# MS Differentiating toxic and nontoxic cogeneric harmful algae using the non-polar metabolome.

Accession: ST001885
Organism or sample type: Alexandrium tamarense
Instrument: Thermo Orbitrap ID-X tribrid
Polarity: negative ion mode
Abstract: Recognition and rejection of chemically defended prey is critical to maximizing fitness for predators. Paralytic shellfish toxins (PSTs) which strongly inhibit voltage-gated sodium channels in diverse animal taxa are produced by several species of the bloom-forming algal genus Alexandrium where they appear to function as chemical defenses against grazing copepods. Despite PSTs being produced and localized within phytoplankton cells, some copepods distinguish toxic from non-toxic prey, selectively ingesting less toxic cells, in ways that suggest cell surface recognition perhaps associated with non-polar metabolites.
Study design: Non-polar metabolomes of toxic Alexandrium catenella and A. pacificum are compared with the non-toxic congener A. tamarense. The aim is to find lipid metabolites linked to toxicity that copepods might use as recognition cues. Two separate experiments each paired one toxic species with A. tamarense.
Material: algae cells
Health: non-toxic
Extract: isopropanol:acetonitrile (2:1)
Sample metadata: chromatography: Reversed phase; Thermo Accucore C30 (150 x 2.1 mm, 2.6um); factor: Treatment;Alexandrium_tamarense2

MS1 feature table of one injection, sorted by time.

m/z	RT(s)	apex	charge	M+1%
474.828	45	1.4e5	1	45
351.075	45	1.4e5	-	-
448.832	45	1.3e5	-	-
426.838	45	1.2e5	-	-
271.889	45	1.1e5	-	-
466.893	45	1.1e5	-	-
548.851	45	1.1e5	-	-
243.874	45	5.7e5	-	-
257.897	45	3.1e5	-	-
243.099	45	3.1e5	-	-
248.865	45	2.7e5	1	20
388.876	45	2.4e5	1	30
284.925	45	2.2e5	-	-
436.867	45	2.2e5	1	36
150.947	45	2.0e5	-	-
274.964	45	1.9e5	1	19
470.834	45	1.7e5	1	47
232.998	45	1.5e5	-	-
522.915	45	1.4e5	-	-
166.026	45	1.3e5	-	-
298.849	45	1.3e5	-	-
324.823	45	1.3e5	-	-
152.973	45	1.2e5	-	-
492.828	45	1.2e5	-	-
238.835	45	1.1e5	-	-
279.921	46	5.1e5	1	24
370.876	46	4.3e5	-	-
322.886	46	4.0e5	-	-
491.892	46	2.1e5	-	-
502.857	46	2.0e5	-	-
342.943	46	1.8e5	-	-
264.868	46	1.7e5	-	-
294.953	46	1.5e5	-	-
516.083	46	1.4e5	-	-
269.892	46	1.3e5	-	-
360.847	46	1.3e5	-	-
163.002	46	1.3e5	-	-
164.986	46	1.3e5	-	-
481.864	47	1.9e5	-	-
265.039	47	1.8e5	-	-
501.921	47	1.7e5	-	-
341.947	47	1.3e5	-	-
494.886	47	1.2e5	-	-
258.062	47	4.4e5	-	-
212.057	47	1.5e5	-	-
210.054	47	1.1e5	-	-
208.986	47	1.1e5	-	-
266.044	48	5.8e5	-	-
213.964	48	4.0e5	-	-
275.958	48	2.2e5	-	-
207.007	48	2.2e5	-	-
321.038	48	1.9e5	-	-
268.041	48	1.9e5	-	-
161.944	48	1.5e5	-	-
193.916	48	1.4e5	-	-
276.954	48	1.1e5	-	-
216.049	48	3.4e5	-	-
500.920	48	3.2e5	-	-
293.080	48	3.0e5	-	-
295.119	48	2.8e5	-	-
502.918	48	2.0e5	1	35
326.065	48	1.7e5	-	-
269.044	48	1.6e5	-	-
296.078	48	1.5e5	-	-
295.077	48	1.3e5	-	-
949.671	48	1.3e5	-	-
162.842	48	1.1e5	-	-
279.064	49	5.5e5	-	-
220.098	49	3.5e5	-	-
361.142	49	3.1e5	-	-
237.044	49	2.9e5	-	-
363.121	49	2.8e5	-	-
341.124	49	2.3e5	-	-
309.093	49	1.8e5	-	-
349.106	49	1.7e5	-	-
361.106	49	1.6e5	-	-
369.111	49	1.4e5	-	-
365.118	49	1.2e5	-	-
451.138	49	1.2e5	-	-
335.090	49	1.1e5	-	-
365.101	49	1.1e5	-	-
353.117	49	1.1e5	-	-
433.118	49	1.1e5	-	-
207.837	49	5.8e5	-	-
205.840	49	5.5e5	-	-
307.096	49	5.3e5	-	-
407.148	49	3.6e5	-	-
365.137	49	3.2e5	-	-
349.142	49	2.9e5	-	-
351.121	49	2.7e5	-	-
375.121	49	2.6e5	-	-
377.137	49	2.6e5	-	-
192.067	49	2.3e5	-	-
167.002	49	2.2e5	-	-
281.062	49	2.1e5	-	-
371.126	49	2.0e5	-	-
321.111	49	2.0e5	-	-
393.132	49	1.9e5	-	-
333.111	49	1.9e5	-	-
167.834	49	1.7e5	-	-
463.175	49	1.6e5	-	-
339.077	49	1.6e5	-	-
332.150	49	1.5e5	-	-
433.127	49	1.4e5	-	-
309.111	49	1.4e5	-	-
385.111	49	1.3e5	-	-
313.129	49	1.2e5	-	-
279.101	49	1.2e5	-	-
154.869	49	1.1e5	-	-
354.096	49	1.1e5	-	-
363.139	49	1.1e5	-	-
297.134	50	4.0e5	-	-
393.168	50	4.0e5	1	19
421.164	50	3.8e5	-	-
391.153	50	3.5e5	-	-
379.116	50	2.8e5	-	-
520.151	50	2.8e5	1	44
435.179	50	2.7e5	-	-
423.143	50	2.6e5	-	-
403.153	50	2.4e5	-	-
407.184	50	2.3e5	-	-
415.138	50	2.3e5	-	-
335.127	50	2.2e5	-	-
405.169	50	2.2e5	-	-
507.157	50	2.2e5	-	-
387.158	50	2.1e5	-	-
309.135	50	2.1e5	-	-
419.184	50	2.0e5	-	-
509.154	50	1.7e5	-	-
373.142	50	1.7e5	-	-
537.149	50	1.7e5	-	-
347.126	50	1.7e5	-	-
363.145	50	1.6e5	-	-
335.150	50	1.6e5	-	-
425.159	50	1.6e5	-	-
433.200	50	1.6e5	-	-
451.211	50	1.5e5	-	-
381.132	50	1.5e5	-	-
489.190	50	1.5e5	-	-
421.127	50	1.4e5	-	-
353.137	50	1.4e5	-	-
239.093	50	1.4e5	-	-
457.164	50	1.3e5	-	-
399.158	50	1.3e5	-	-
303.101	50	1.3e5	-	-
361.165	50	1.3e5	-	-
363.158	50	1.3e5	-	-
671.438	50	1.2e5	-	-
393.150	50	1.2e5	-	-
421.200	50	1.2e5	-	-
339.153	50	1.2e5	-	-
409.145	50	1.2e5	-	-
449.159	50	1.2e5	-	-
455.185	50	1.1e5	-	-
479.206	50	1.1e5	-	-
389.174	50	1.1e5	-	-
355.139	50	1.1e5	-	-
347.150	50	1.1e5	-	-
339.144	50	1.1e5	-	-
305.080	50	1.1e5	-	-
307.119	50	1.1e5	-	-
519.201	50	1.0e5	-	-
391.116	50	1.0e5	-	-
679.375	50	6.3e5	1	47
405.132	50	4.8e5	1	25
173.030	50	4.1e5	-	-
195.103	50	2.6e5	-	-
419.148	50	2.3e5	-	-
451.175	50	2.2e5	-	-
173.435	50	2.1e5	-	-
409.164	50	1.9e5	-	-
343.131	50	1.9e5	-	-
391.134	50	1.9e5	-	-
379.153	50	1.9e5	-	-
433.164	50	1.8e5	-	-
253.109	50	1.8e5	-	-
351.145	50	1.8e5	-	-
376.213	50	1.7e5	-	-
353.160	50	1.7e5	-	-
429.169	50	1.7e5	-	-
371.171	50	1.6e5	-	-
463.211	50	1.5e5	-	-
385.142	50	1.5e5	-	-
237.114	50	1.4e5	-	-
493.222	50	1.4e5	-	-
477.190	50	1.4e5	-	-
543.134	50	1.4e5	-	-
445.164	50	1.4e5	-	-
461.195	50	1.4e5	-	-
483.180	50	1.4e5	-	-
475.175	50	1.3e5	-	-
507.201	50	1.3e5	-	-
505.222	50	1.3e5	-	-
435.143	50	1.3e5	-	-
375.158	50	1.2e5	-	-
387.121	50	1.2e5	-	-
377.173	50	1.1e5	-	-
467.161	50	1.1e5	-	-
435.216	50	1.1e5	-	-
473.159	50	1.1e5	-	-
